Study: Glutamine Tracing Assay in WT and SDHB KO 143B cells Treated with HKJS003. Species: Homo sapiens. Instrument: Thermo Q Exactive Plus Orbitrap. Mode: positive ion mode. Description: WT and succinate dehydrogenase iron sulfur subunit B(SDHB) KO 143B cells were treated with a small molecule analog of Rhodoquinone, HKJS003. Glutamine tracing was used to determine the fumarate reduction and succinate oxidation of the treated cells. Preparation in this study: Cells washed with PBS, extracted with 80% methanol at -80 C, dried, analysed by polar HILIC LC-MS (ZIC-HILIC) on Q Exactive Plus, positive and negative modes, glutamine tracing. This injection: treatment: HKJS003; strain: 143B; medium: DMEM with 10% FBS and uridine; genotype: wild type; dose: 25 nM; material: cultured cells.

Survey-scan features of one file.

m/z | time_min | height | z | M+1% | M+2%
212.105 | 7.52 | 8.5e4 | - | - | -
222.116 | 7.52 | 6.5e4 | - | - | -
93.055 | 7.52 | 4.5e4 | - | - | -
200.165 | 7.52 | 4.0e4 | - | - | -
279.102 | 7.52 | 3.0e4 | - | - | -
388.254 | 7.52 | 2.5e4 | - | - | -
136.064 | 7.54 | 3.2e5 | - | - | -
308.091 | 7.54 | 1.4e5 | - | - | -
138.055 | 7.54 | 1.2e5 | - | - | -
214.099 | 7.54 | 1.0e5 | - | - | -
213.094 | 7.54 | 8.7e4 | - | - | -
495.063 | 7.54 | 8.4e4 | - | - | -
147.077 | 7.54 | 8.3e4 | - | - | -
264.108 | 7.54 | 6.9e4 | - | - | -
287.060 | 7.54 | 6.3e4 | - | - | -
193.134 | 7.54 | 5.8e4 | - | - | -
153.077 | 7.54 | 5.5e4 | - | - | -
607.061 | 7.54 | 5.4e4 | - | - | -
314.105 | 7.54 | 5.0e4 | - | - | -
263.133 | 7.54 | 3.8e4 | - | - | -
198.965 | 7.54 | 3.5e4 | - | - | -
170.081 | 7.54 | 3.4e4 | - | - | -
158.137 | 7.54 | 3.3e4 | - | - | -
166.046 | 7.54 | 3.1e4 | - | - | -
137.108 | 7.54 | 3.0e4 | - | - | -
177.044 | 7.57 | 2.3e5 | - | - | -
448.051 | 7.57 | 2.3e5 | - | - | -
336.053 | 7.57 | 2.2e5 | - | - | -
204.087 | 7.57 | 1.7e5 | - | - | -
442.060 | 7.57 | 1.4e5 | - | - | -
283.050 | 7.57 | 1.2e5 | - | - | -
366.140 | 7.57 | 9.1e4 | - | - | -
186.076 | 7.57 | 9.0e4 | - | - | -
395.048 | 7.57 | 8.3e4 | - | - | -
304.087 | 7.57 | 6.8e4 | - | - | -
554.057 | 7.57 | 6.1e4 | - | - | -
152.983 | 7.57 | 5.0e4 | - | - | -
183.086 | 7.57 | 4.7e4 | - | - | -
215.095 | 7.57 | 4.6e4 | - | - | -
658.067 | 7.57 | 4.6e4 | - | - | -
129.055 | 7.57 | 3.7e4 | - | - | -
383.218 | 7.57 | 3.5e4 | - | - | -
158.981 | 7.57 | 3.1e4 | - | - | -
79.007 | 7.57 | 2.7e4 | - | - | -
338.050 | 7.59 | 4.4e5 | - | - | -
717.062 | 7.59 | 3.7e5 | - | - | -
499.057 | 7.59 | 3.6e5 | - | - | -
446.054 | 7.59 | 3.6e5 | - | - | -
340.047 | 7.59 | 3.5e5 | - | - | -
444.057 | 7.59 | 3.4e5 | - | - | -
709.073 | 7.59 | 3.1e5 | - | - | -
501.054 | 7.59 | 2.5e5 | - | - | -
497.060 | 7.59 | 2.4e5 | - | - | -
285.047 | 7.59 | 1.7e5 | - | - | -
719.059 | 7.59 | 1.5e5 | - | - | -
391.054 | 7.59 | 1.5e5 | - | - | -
342.044 | 7.59 | 1.4e5 | - | - | -
393.051 | 7.59 | 1.4e5 | - | - | -
503.051 | 7.59 | 1.2e5 | - | - | -
198.011 | 7.59 | 1.1e5 | - | - | -
287.044 | 7.59 | 1.1e5 | - | - | -
450.048 | 7.59 | 8.7e4 | - | - | -
212.085 | 7.59 | 7.9e4 | - | - | -
181.038 | 7.59 | 7.8e4 | - | - | -
313.108 | 7.59 | 7.3e4 | - | - | -
707.076 | 7.59 | 6.8e4 | - | - | -
389.057 | 7.59 | 6.8e4 | - | - | -
552.061 | 7.59 | 6.0e4 | - | - | -
721.055 | 7.59 | 4.6e4 | - | - | -
192.175 | 7.59 | 4.1e4 | - | - | -
322.107 | 7.59 | 3.8e4 | - | - | -
741.099 | 7.59 | 3.7e4 | - | - | -
231.098 | 7.59 | 3.5e4 | - | - | -
164.144 | 7.59 | 3.3e4 | - | - | -
168.066 | 7.59 | 3.2e4 | - | - | -
289.041 | 7.59 | 3.0e4 | - | - | -
179.041 | 7.61 | 1.6e5 | - | - | -
156.984 | 7.61 | 9.0e4 | - | - | -
605.063 | 7.61 | 5.6e4 | - | - | -
163.133 | 7.61 | 5.4e4 | - | - | -
660.064 | 7.61 | 3.9e4 | - | - | -
107.086 | 7.61 | 3.7e4 | - | - | -
743.095 | 7.61 | 3.7e4 | - | - | -
553.059 | 7.61 | 3.6e4 | - | - | -
172.146 | 7.61 | 2.9e4 | - | - | -
274.092 | 7.64 | 2.3e5 | - | - | -
74.100 | 7.64 | 9.7e4 | - | - | -
211.109 | 7.64 | 7.5e4 | - | - | -
194.010 | 7.64 | 6.5e4 | - | - | -
196.007 | 7.64 | 5.3e4 | - | - | -
74.101 | 7.64 | 4.3e4 | - | - | -
193.086 | 7.64 | 2.8e4 | - | - | -
267.196 | 7.64 | 2.4e4 | - | - | -
239.139 | 7.66 | 3.2e5 | 1 | 14 | -
252.108 | 7.66 | 2.0e5 | - | - | -
182.033 | 7.66 | 1.1e5 | - | - | -
136.079 | 7.66 | 9.8e4 | - | - | -
253.105 | 7.66 | 7.9e4 | - | - | -
271.133 | 7.66 | 7.4e4 | - | - | -
118.069 | 7.66 | 7.3e4 | - | - | -
184.030 | 7.66 | 6.0e4 | - | - | -
271.146 | 7.66 | 5.7e4 | - | - | -
163.072 | 7.66 | 5.5e4 | - | - | -
200.008 | 7.66 | 4.8e4 | - | - | -
74.092 | 7.66 | 4.5e4 | - | - | -
234.097 | 7.66 | 4.0e4 | - | - | -
143.004 | 7.66 | 3.1e4 | - | - | -
111.044 | 7.66 | 3.0e4 | - | - | -
429.209 | 7.69 | 1.7e5 | - | - | -
221.988 | 7.69 | 7.3e4 | - | - | -
314.085 | 7.69 | 6.5e4 | - | - | -
119.086 | 7.69 | 5.4e4 | - | - | -
234.185 | 7.69 | 4.6e4 | - | - | -
532.440 | 7.69 | 4.2e4 | - | - | -
178.159 | 7.69 | 4.0e4 | - | - | -
284.197 | 7.71 | 9.7e4 | - | - | -
349.118 | 7.71 | 8.3e4 | - | - | -
174.088 | 7.71 | 6.4e4 | - | - | -
292.036 | 7.71 | 6.4e4 | - | - | -
134.064 | 7.71 | 5.3e4 | - | - | -
220.170 | 7.71 | 4.7e4 | - | - | -
233.107 | 7.71 | 4.1e4 | - | - | -
354.134 | 7.71 | 4.1e4 | - | - | -
149.060 | 7.71 | 3.3e4 | - | - | -
220.133 | 7.71 | 3.1e4 | - | - | -
311.139 | 7.73 | 1.9e5 | - | - | -
422.106 | 7.73 | 7.6e4 | - | - | -
123.081 | 7.73 | 6.9e4 | - | - | -
216.981 | 7.73 | 6.5e4 | - | - | -
363.028 | 7.73 | 5.9e4 | - | - | -
269.248 | 7.73 | 5.1e4 | - | - | -
288.153 | 7.73 | 5.0e4 | - | - | -
339.264 | 7.73 | 3.7e4 | - | - | -
324.217 | 7.73 | 3.6e4 | - | - | -
160.133 | 7.73 | 2.8e4 | - | - | -
304.101 | 7.76 | 2.1e5 | - | - | -
424.115 | 7.76 | 2.1e5 | 1 | 26 | -
180.004 | 7.76 | 1.3e5 | - | - | -
191.103 | 7.76 | 1.2e5 | - | - | -
120.081 | 7.76 | 1.1e5 | - | - | -
292.103 | 7.76 | 9.1e4 | - | - | -
299.053 | 7.76 | 7.9e4 | - | - | -
354.077 | 7.76 | 7.8e4 | - | - | -
166.064 | 7.76 | 7.4e4 | - | - | -
187.108 | 7.76 | 7.4e4 | - | - | -
136.112 | 7.76 | 5.6e4 | - | - | -
120.091 | 7.76 | 5.2e4 | - | - | -
279.048 | 7.76 | 4.9e4 | - | - | -
116.127 | 7.76 | 4.6e4 | - | - | -
148.043 | 7.78 | 3.8e5 | - | - | -
305.070 | 7.78 | 2.6e5 | - | - | -
177.069 | 7.78 | 2.4e5 | - | - | -
332.095 | 7.78 | 2.0e5 | - | - | -
274.187 | 7.78 | 2.0e5 | - | - | -
402.134 | 7.78 | 2.0e5 | 1 | 22 | -
310.113 | 7.78 | 2.0e5 | - | - | -
180.062 | 7.78 | 1.7e5 | - | - | -
217.067 | 7.78 | 8.2e4 | - | - | -
119.085 | 7.78 | 7.9e4 | - | - | -
181.122 | 7.78 | 7.3e4 | - | - | -
565.156 | 7.78 | 7.3e4 | - | - | -
158.986 | 7.78 | 6.0e4 | - | - | -
233.091 | 7.78 | 5.8e4 | - | - | -
134.118 | 7.78 | 5.0e4 | - | - | -
83.086 | 7.78 | 4.5e4 | - | - | -
225.173 | 7.81 | 3.9e5 | - | - | -
252.144 | 7.81 | 3.1e5 | - | - | -
176.092 | 7.81 | 2.8e5 | - | - | -
106.087 | 7.81 | 2.6e5 | - | - | -
229.119 | 7.81 | 1.7e5 | - | - | -
157.989 | 7.81 | 1.5e5 | - | - | -
212.064 | 7.81 | 9.5e4 | - | - | -
216.008 | 7.81 | 9.4e4 | - | - | -
196.074 | 7.81 | 8.8e4 | - | - | -
250.086 | 7.81 | 7.5e4 | - | - | -
152.107 | 7.81 | 6.5e4 | - | - | -
205.119 | 7.81 | 6.4e4 | - | - | -
198.007 | 7.81 | 6.2e4 | - | - | -
186.113 | 7.81 | 6.0e4 | - | - | -
357.147 | 7.81 | 4.3e4 | - | - | -
158.173 | 7.81 | 3.2e4 | - | - | -
194.085 | 7.83 | 1.6e5 | - | - | -
414.102 | 7.83 | 1.6e5 | 1 | 40 | 43
436.084 | 7.83 | 1.5e5 | - | - | -
295.044 | 7.83 | 9.5e4 | - | - | -
396.129 | 7.83 | 8.9e4 | - | - | -
296.041 | 7.83 | 6.0e4 | - | - | -
162.076 | 7.83 | 5.5e4 | - | - | -
228.171 | 7.83 | 4.6e4 | - | - | -
239.049 | 7.83 | 4.6e4 | - | - | -
199.133 | 7.83 | 4.2e4 | - | - | -
84.045 | 7.85 | 3.4e5 | - | - | -
246.181 | 7.85 | 3.2e5 | - | - | -
214.012 | 7.85 | 2.9e5 | - | - | -
391.102 | 7.85 | 2.7e5 | - | - | -
146.081 | 7.85 | 2.7e5 | - | - | -
401.214 | 7.85 | 2.6e5 | - | - | -
196.064 | 7.85 | 2.3e5 | - | - | -
283.075 | 7.85 | 2.2e5 | - | - | -
161.092 | 7.85 | 2.2e5 | - | - | -
198.043 | 7.85 | 2.1e5 | - | - | -
251.017 | 7.85 | 2.0e5 | - | - | -
338.182 | 7.85 | 1.8e5 | - | - | -
330.097 | 7.85 | 1.7e5 | - | - | -
98.061 | 7.85 | 1.5e5 | - | - | -
193.095 | 7.85 | 1.5e5 | - | - | -
143.082 | 7.85 | 1.3e5 | - | - | -
261.093 | 7.85 | 1.3e5 | - | - | -
310.176 | 7.85 | 1.2e5 | - | - | -
317.026 | 7.85 | 1.2e5 | - | - | -
385.004 | 7.85 | 1.2e5 | - | - | -
244.079 | 7.85 | 1.1e5 | - | - | -
261.121 | 7.85 | 1.0e5 | - | - | -
173.041 | 7.85 | 9.0e4 | - | - | -
428.276 | 7.85 | 8.0e4 | - | - | -
230.045 | 7.85 | 7.8e4 | - | - | -
219.027 | 7.85 | 7.5e4 | - | - | -
308.115 | 7.85 | 7.4e4 | - | - | -
174.149 | 7.85 | 7.1e4 | - | - | -
318.024 | 7.85 | 6.8e4 | - | - | -
375.117 | 7.85 | 6.7e4 | - | - | -
307.026 | 7.85 | 6.3e4 | - | - | -
438.080 | 7.85 | 6.2e4 | - | - | -
275.104 | 7.85 | 6.1e4 | - | - | -
166.123 | 7.85 | 5.9e4 | - | - | -
141.984 | 7.85 | 5.8e4 | - | - | -
393.207 | 7.85 | 5.0e4 | - | - | -
263.081 | 7.85 | 4.6e4 | - | - | -
87.100 | 7.85 | 4.2e4 | - | - | -
219.134 | 7.88 | 2.5e5 | - | - | -
351.069 | 7.88 | 2.1e5 | - | - | -
309.129 | 7.88 | 1.6e5 | - | - | -
139.988 | 7.88 | 1.1e5 | - | - | -
75.058 | 7.88 | 1.1e5 | - | - | -
140.986 | 7.88 | 9.4e4 | - | - | -
458.066 | 7.88 | 9.0e4 | - | - | -
199.015 | 7.88 | 8.4e4 | - | - | -
215.010 | 7.88 | 7.4e4 | - | - | -
253.013 | 7.88 | 7.1e4 | - | - | -
126.128 | 7.88 | 6.8e4 | - | - | -
179.037 | 7.88 | 6.2e4 | - | - | -
296.149 | 7.88 | 6.2e4 | - | - | -
383.116 | 7.88 | 6.0e4 | - | - | -
328.114 | 7.88 | 5.5e4 | - | - | -
151.087 | 7.88 | 5.4e4 | - | - | -
183.102 | 7.88 | 4.3e4 | - | - | -
72.045 | 7.88 | 3.8e4 | - | - | -
178.059 | 7.90 | 3.1e5 | - | - | -
399.137 | 7.90 | 3.0e5 | 1 | 29 | -
139.018 | 7.90 | 1.9e5 | - | - | -
468.141 | 7.90 | 1.7e5 | - | - | -
666.133 | 7.90 | 1.7e5 | - | - | -
375.199 | 7.90 | 1.5e5 | - | - | -
208.061 | 7.90 | 1.2e5 | - | - | -
203.223 | 7.90 | 9.5e4 | - | - | -
93.045 | 7.90 | 9.1e4 | - | - | -
183.149 | 7.90 | 8.4e4 | - | - | -
112.095 | 7.90 | 8.2e4 | - | - | -
317.182 | 7.90 | 7.6e4 | - | - | -
156.084 | 7.90 | 6.3e4 | - | - | -
421.132 | 7.93 | 3.6e5 | - | - | -
182.165 | 7.93 | 2.8e5 | - | - | -
156.991 | 7.93 | 1.8e5 | - | - | -
138.066 | 7.93 | 1.7e5 | - | - | -
540.179 | 7.93 | 1.4e5 | - | - | -
416.374 | 7.93 | 1.3e5 | - | - | -
87.092 | 7.93 | 1.2e5 | - | - | -
343.165 | 7.93 | 1.2e5 | - | - | -
138.091 | 7.97 | 1.4e5 | - | - | -
165.051 | 7.97 | 1.3e5 | - | - | -
537.697 | 8.00 | 3.7e5 | - | - | -
408.637 | 8.00 | 3.6e5 | - | - | -
748.283 | 8.00 | 2.9e5 | - | - | -
534.187 | 8.00 | 2.1e5 | - | - | -
284.080 | 8.02 | 2.0e5 | - | - | -
124.041 | 8.02 | 1.2e5 | - | - | -
71.071 | 8.02 | 9.3e4 | - | - | -
258.084 | 8.05 | 4.4e5 | - | - | -
783.300 | 8.05 | 2.4e5 | 2 | 55 | -
159.149 | 8.05 | 2.2e5 | - | - | -
140.011 | 8.05 | 1.9e5 | - | - | -
261.604 | 8.07 | 3.5e5 | - | - | -
166.027 | 8.07 | 2.1e5 | - | - | -
140.107 | 8.07 | 1.6e5 | - | - | -
337.091 | 8.07 | 1.6e5 | - | - | -
98.983 | 8.07 | 1.5e5 | - | - | -
772.316 | 8.09 | 4.6e5 | - | - | -
947.365 | 8.09 | 2.1e5 | - | - | -
132.098 | 8.09 | 2.1e5 | - | - | -
445.163 | 8.09 | 1.5e5 | - | - | -
112.076 | 8.09 | 1.3e5 | - | - | -
523.199 | 8.12 | 4.5e5 | - | - | -
485.178 | 8.12 | 2.7e5 | - | - | -
142.086 | 8.12 | 2.1e5 | - | - | -
71.073 | 8.12 | 1.6e5 | - | - | -
469.198 | 8.14 | 3.5e5 | - | - | -
258.051 | 8.16 | 2.7e5 | - | - | -
98.985 | 8.16 | 2.4e5 | - | - | -
338.122 | 8.16 | 1.7e5 | - | - | -
156.080 | 8.16 | 1.6e5 | - | - | -
152.087 | 8.19 | 3.2e5 | - | - | -
136.087 | 8.19 | 2.8e5 | - | - | -
112.112 | 8.19 | 2.3e5 | - | - | -
258.164 | 8.19 | 2.0e5 | - | - | -
154.061 | 8.21 | 4.5e5 | - | - | -
136.085 | 8.21 | 4.3e5 | - | - | -
101.071 | 8.21 | 3.9e5 | - | - | -
363.087 | 8.21 | 2.9e5 | - | - | -
106.076 | 8.23 | 3.3e5 | - | - | -
156.074 | 8.23 | 2.7e5 | - | - | -
148.004 | 8.23 | 2.1e5 | - | - | -
73.790 | 8.23 | 2.0e5 | - | - | -
140.126 | 8.23 | 1.9e5 | - | - | -
108.012 | 8.23 | 1.7e5 | - | - | -
229.119 | 8.26 | 3.2e5 | - | - | -
151.084 | 8.26 | 2.9e5 | - | - | -
542.069 | 8.26 | 2.1e5 | - | - | -
118.053 | 8.28 | 4.4e5 | - | - | -
112.087 | 8.28 | 2.9e5 | - | - | -
91.059 | 8.28 | 2.8e5 | - | - | -
251.034 | 8.28 | 2.5e5 | - | - | -
365.175 | 8.28 | 2.5e5 | - | - | -
178.088 | 8.28 | 1.9e5 | - | - | -
106.082 | 8.28 | 1.7e5 | - | - | -
90.063 | 8.30 | 3.2e5 | - | - | -
100.030 | 8.30 | 1.6e5 | - | - | -
152.093 | 8.33 | 4.5e5 | - | - | -
180.103 | 8.33 | 4.2e5 | - | - | -
73.790 | 8.33 | 3.2e5 | - | - | -
112.071 | 8.33 | 3.0e5 | - | - | -
92.017 | 8.33 | 1.9e5 | - | - | -
89.083 | 8.33 | 1.4e5 | - | - | -
244.166 | 8.35 | 4.6e5 | - | - | -
217.083 | 8.35 | 4.1e5 | - | - | -
332.562 | 8.35 | 3.9e5 | - | - | -
80.050 | 8.35 | 2.2e5 | - | - | -
135.055 | 8.35 | 1.5e5 | - | - | -
286.151 | 8.35 | 1.5e5 | - | - | -
154.026 | 8.38 | 4.1e5 | - | - | -
136.080 | 8.38 | 3.8e5 | - | - | -
154.064 | 8.38 | 2.9e5 | - | - | -
232.065 | 8.38 | 2.4e5 | - | - | -
157.074 | 8.38 | 1.9e5 | - | - | -
89.060 | 8.38 | 1.6e5 | - | - | -
190.119 | 8.38 | 1.5e5 | - | - | -
686.099 | 8.40 | 4.4e5 | - | - | -
129.139 | 8.40 | 3.5e5 | - | - | -
169.986 | 8.40 | 3.0e5 | - | - | -
175.066 | 8.40 | 2.7e5 | - | - | -
90.063 | 8.40 | 2.3e5 | - | - | -
121.088 | 8.40 | 1.6e5 | - | - | -
99.056 | 8.40 | 1.4e5 | - | - | -
272.172 | 8.42 | 4.1e5 | - | - | -
250.051 | 8.42 | 3.8e5 | - | - | -
329.149 | 8.42 | 2.3e5 | - | - | -
172.061 | 8.42 | 2.2e5 | - | - | -
177.078 | 8.42 | 2.0e5 | - | - | -
193.081 | 8.42 | 1.4e5 | - | - | -
351.118 | 8.42 | 1.2e5 | - | - | -
134.045 | 8.42 | 8.0e4 | - | - | -
212.053 | 8.45 | 2.8e5 | - | - | -
191.068 | 8.45 | 2.7e5 | - | - | -
365.106 | 8.45 | 2.7e5 | - | - | -
213.050 | 8.45 | 9.6e4 | - | - | -
233.077 | 8.45 | 8.9e4 | - | - | -
301.187 | 8.45 | 8.4e4 | - | - | -
246.181 | 8.47 | 3.3e5 | - | - | -
218.067 | 8.47 | 3.1e5 | - | - | -
217.070 | 8.47 | 3.1e5 | - | - | -
178.059 | 8.47 | 1.9e5 | - | - | -
194.078 | 8.47 | 1.4e5 | - | - | -
241.143 | 8.47 | 1.3e5 | - | - | -
329.193 | 8.47 | 1.3e5 | - | - | -
204.134 | 8.47 | 1.3e5 | - | - | -
240.145 | 8.47 | 1.1e5 | - | - | -
89.071 | 8.47 | 1.0e5 | - | - | -
167.107 | 8.47 | 8.2e4 | - | - | -
173.058 | 8.47 | 7.2e4 | - | - | -
209.154 | 8.47 | 6.2e4 | - | - | -
96.081 | 8.49 | 4.1e5 | - | - | -
147.169 | 8.49 | 1.9e5 | - | - | -
120.102 | 8.49 | 8.3e4 | - | - | -
166.065 | 8.49 | 8.1e4 | - | - | -
258.145 | 8.49 | 7.6e4 | - | - | -
183.078 | 8.49 | 6.6e4 | - | - | -
141.051 | 8.49 | 6.4e4 | - | - | -
117.066 | 8.52 | 1.3e5 | - | - | -
159.113 | 8.52 | 8.5e4 | - | - | -
168.123 | 8.52 | 7.5e4 | - | - | -
541.162 | 8.52 | 7.4e4 | - | - | -
109.102 | 8.52 | 6.9e4 | - | - | -
211.200 | 8.52 | 6.6e4 | - | - | -
163.133 | 8.52 | 5.9e4 | - | - | -
358.069 | 8.52 | 5.9e4 | - | - | -
150.067 | 8.54 | 2.4e5 | - | - | -
72.045 | 8.54 | 1.4e5 | - | - | -
288.075 | 8.54 | 1.0e5 | - | - | -
267.098 | 8.54 | 1.0e5 | - | - | -
428.276 | 8.54 | 7.4e4 | - | - | -
164.107 | 8.54 | 6.5e4 | - | - | -
